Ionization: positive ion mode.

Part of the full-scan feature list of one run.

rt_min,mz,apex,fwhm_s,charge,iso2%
2.80,355.113,9.6e1,3,-,-
2.80,724.136,7.3e1,5,-,-
2.80,250.003,5.6e1,4,-,-
2.80,890.136,5.2e1,2,-,-
2.80,451.054,4.6e1,6,-,-
2.81,371.029,6.1e1,4,-,-
2.82,297.089,4.8e1,5,-,-
2.83,938.149,8.0e1,3,-,-
2.85,459.049,1.5e2,4,-,-
2.85,789.222,1.3e2,2,-,-
2.85,137.061,9.5e1,4,1,-
2.85,191.025,9.2e1,3,-,-
2.86,353.081,1.8e2,3,-,-
2.86,135.103,1.3e2,3,-,-
2.86,314.183,1.3e2,3,-,-
2.86,350.068,9.4e1,3,-,-
2.86,355.074,9.0e1,2,-,-
2.86,322.991,8.9e1,4,-,-
2.86,461.042,6.2e1,4,-,-
2.86,247.131,5.0e1,3,-,-
2.87,101.967,7.6e1,14,-,-
2.87,186.960,6.7e1,3,-,-
2.87,474.175,5.3e1,4,-,-
2.88,570.105,1.2e2,3,1,-
2.88,546.287,6.0e1,3,-,-
2.88,140.955,7.4e1,10,-,-
2.88,142.992,4.7e1,13,-,-
2.89,543.129,8.0e1,2,-,-
2.90,621.303,7.1e1,3,-,-
2.90,322.026,7.1e1,4,-,-
2.91,435.024,2.4e2,3,1,-
2.91,284.995,1.2e2,4,-,-
2.91,564.904,9.1e1,4,-,-
2.91,281.000,7.3e1,5,-,-
2.91,561.909,6.6e1,5,-,-
2.91,242.991,6.2e1,3,-,-
2.91,318.938,5.7e1,2,-,-
2.91,201.965,5.6e1,4,-,-
2.92,248.972,2.4e2,3,1,18
2.92,350.991,2.4e2,3,-,-
2.92,285.987,1.9e2,5,1,-
2.92,157.977,1.8e2,3,-,-
2.92,430.021,1.8e2,4,1,-
2.92,213.038,1.4e2,4,-,-
2.92,244.978,1.4e2,4,-,-
2.92,130.065,1.1e2,3,-,-
2.92,562.913,7.5e1,3,-,-
2.92,566.908,5.5e1,3,-,-
2.92,679.987,4.8e1,3,-,-
2.93,159.972,9.6e1,5,-,-
2.96,140.996,9.8e1,11,-,-
2.96,147.938,5.7e1,21,-,-
2.97,186.971,1.2e2,3,-,-
2.97,101.508,5.3e1,14,-,-
2.98,298.097,1.7e2,4,-,-
2.98,113.965,1.0e2,14,-,-
2.98,471.198,7.0e1,4,-,-
2.98,137.966,5.3e1,15,-,-
2.98,125.967,5.1e1,13,-,-
2.99,101.010,4.6e1,15,-,-
2.99,449.111,2.1e2,3,1,-
2.99,611.166,8.2e1,3,-,-
3.00,355.099,1.1e2,2,-,-
3.00,178.037,1.1e2,3,-,-
3.00,489.120,7.4e1,3,-,-
3.00,308.093,6.8e1,5,-,-
3.00,964.091,4.8e1,2,-,-
3.01,400.022,8.8e1,6,-,-
3.02,160.081,1.2e2,4,-,-
3.02,316.950,7.6e1,6,-,-
3.02,483.978,7.1e1,5,-,-
3.02,917.057,5.9e1,3,-,-
3.02,356.082,5.7e1,4,-,-
3.03,395.019,2.4e2,5,1,16
3.03,475.985,2.2e2,4,-,-
3.03,474.976,1.4e2,4,-,-
3.03,1378.024,1.2e2,4,-,-
3.03,901.049,1.2e2,3,1,-
3.03,1380.034,8.9e1,4,1,-
3.03,712.954,8.2e1,4,-,-
3.03,679.157,8.1e1,4,-,-
3.03,821.083,6.3e1,3,-,-
3.03,918.069,6.0e1,4,-,-
3.03,358.095,5.3e1,4,-,-
3.03,448.979,5.1e1,4,-,-
3.03,670.031,5.0e1,4,-,-
3.03,1242.153,4.7e1,3,-,-
3.03,674.023,4.7e1,3,-,-
3.03,632.993,4.6e1,4,-,-
3.03,1095.067,4.6e1,3,-,-
3.04,899.049,1.7e2,3,-,-
3.04,577.074,1.6e2,4,-,-
3.04,769.981,1.6e2,3,-,-
3.04,114.038,1.4e2,4,-,-
3.04,763.170,1.4e2,3,-,-
3.04,616.093,1.2e2,3,-,-
3.04,1376.027,1.1e2,3,-,-
3.04,182.048,1.1e2,5,-,-
3.04,901.041,1.1e2,4,1,-
3.04,509.962,1.1e2,3,-,-
3.04,771.981,1.0e2,3,-,-
3.04,579.073,8.8e1,3,-,-
3.04,511.956,8.6e1,4,-,-
3.04,470.983,8.1e1,3,-,-
3.04,1054.932,8.0e1,3,1,65
3.04,1052.938,7.7e1,3,-,-
3.04,690.027,7.4e1,2,-,-
3.04,449.982,7.1e1,5,-,-
3.04,714.943,7.1e1,4,-,-
3.04,196.049,6.6e1,5,-,-
3.04,1093.072,6.6e1,3,-,-
3.04,792.920,5.8e1,4,-,-
3.04,926.997,5.2e1,4,2,-
3.04,672.020,4.7e1,4,-,-
3.04,182.050,1.2e2,4,-,-
3.04,516.988,1.0e2,4,-,-
3.04,794.909,7.8e1,5,1,-
3.04,451.980,6.5e1,3,-,-
3.04,692.020,6.0e1,5,-,-
3.05,398.029,1.7e2,6,1,-
3.05,315.932,6.2e1,6,-,-
3.05,482.983,5.8e1,6,-,-
3.06,640.049,6.9e1,5,1,54
3.07,806.130,1.5e2,3,-,-
3.07,145.052,5.1e1,7,-,-
3.08,705.220,1.7e2,2,-,-
3.08,347.135,1.4e2,3,-,-
3.08,334.038,8.6e1,4,-,-
3.08,174.993,6.1e1,3,-,-
3.08,117.093,4.9e1,2,-,-
3.09,191.034,8.9e1,2,-,-
3.09,229.156,7.5e1,7,-,-
3.10,681.199,1.4e2,2,-,-
3.10,495.976,5.2e1,3,-,-
3.10,778.114,2.1e2,3,-,-
3.10,780.106,1.4e2,2,-,-
3.10,121.066,1.4e2,3,-,-
3.10,339.084,9.9e1,2,-,-
3.10,362.135,5.8e1,3,-,-
3.10,194.998,5.1e1,3,-,-
3.10,794.114,4.7e1,2,-,-
3.11,179.025,1.2e2,3,-,-
3.11,359.047,6.4e1,3,-,-
3.12,425.054,8.9e1,5,-,-
3.12,629.068,6.5e1,3,-,-
3.12,154.028,6.5e1,3,-,-
3.12,155.034,4.8e1,3,-,-
3.12,147.936,4.7e1,8,-,-
3.13,389.002,1.1e2,3,1,-
3.13,425.048,1.1e2,5,-,-
3.13,384.027,1.0e2,3,-,-
3.13,339.994,6.8e1,3,-,-
3.13,386.013,5.6e1,3,-,-
3.14,139.989,8.8e1,10,-,-
3.15,188.475,2.0e2,2,-,-
3.15,237.088,1.1e2,4,-,-
3.15,159.094,9.8e1,3,-,-
3.15,221.096,9.4e1,3,-,-
3.15,611.174,5.2e1,4,-,-
3.15,757.226,1.1e2,3,1,-
3.15,209.094,9.6e1,5,-,-
3.15,237.092,9.5e1,3,-,-
3.15,281.102,8.0e1,3,-,-
3.16,158.078,4.5e1,5,-,-
3.17,128.953,5.5e1,12,-,-
3.17,158.083,5.1e1,4,-,-
3.18,143.961,2.4e2,12,-,-
3.18,133.977,4.7e1,12,-,-
3.18,177.057,4.6e1,8,-,-
3.19,117.962,1.7e2,13,1,-
3.19,147.939,5.8e1,11,-,-
3.20,141.961,1.0e2,8,-,-
3.20,547.234,4.7e1,3,-,-
3.21,278.035,2.0e2,3,-,-
3.21,163.077,1.8e2,3,-,-
3.21,445.068,1.6e2,3,-,-
3.21,158.964,1.5e2,13,-,-
3.21,131.050,1.3e2,3,-,-
3.21,154.969,7.4e1,12,-,-
3.21,365.123,7.4e1,2,-,-
3.21,280.029,7.3e1,4,-,-
3.21,101.967,7.7e1,12,-,-
3.21,111.019,5.5e1,4,-,-
3.23,145.956,1.2e2,12,-,-
3.23,100.013,6.4e1,13,-,-
3.23,125.967,5.5e1,9,-,-
3.24,184.988,1.5e2,12,-,-
3.24,113.966,9.5e1,13,-,-
3.24,140.957,7.6e1,4,-,-
3.24,297.084,4.7e1,24,-,-
3.26,554.033,2.2e2,3,-,-
3.26,472.078,2.0e2,3,-,-
3.26,1168.078,5.0e1,5,-,-
3.26,721.192,2.3e2,4,1,57
3.26,803.145,2.0e2,4,1,36
3.26,310.027,2.0e2,3,-,-
3.26,559.135,2.0e2,5,1,-
3.26,1041.160,2.0e2,4,1,-
3.26,1040.153,1.8e2,3,-,-
3.26,1592.203,1.1e2,2,-,-
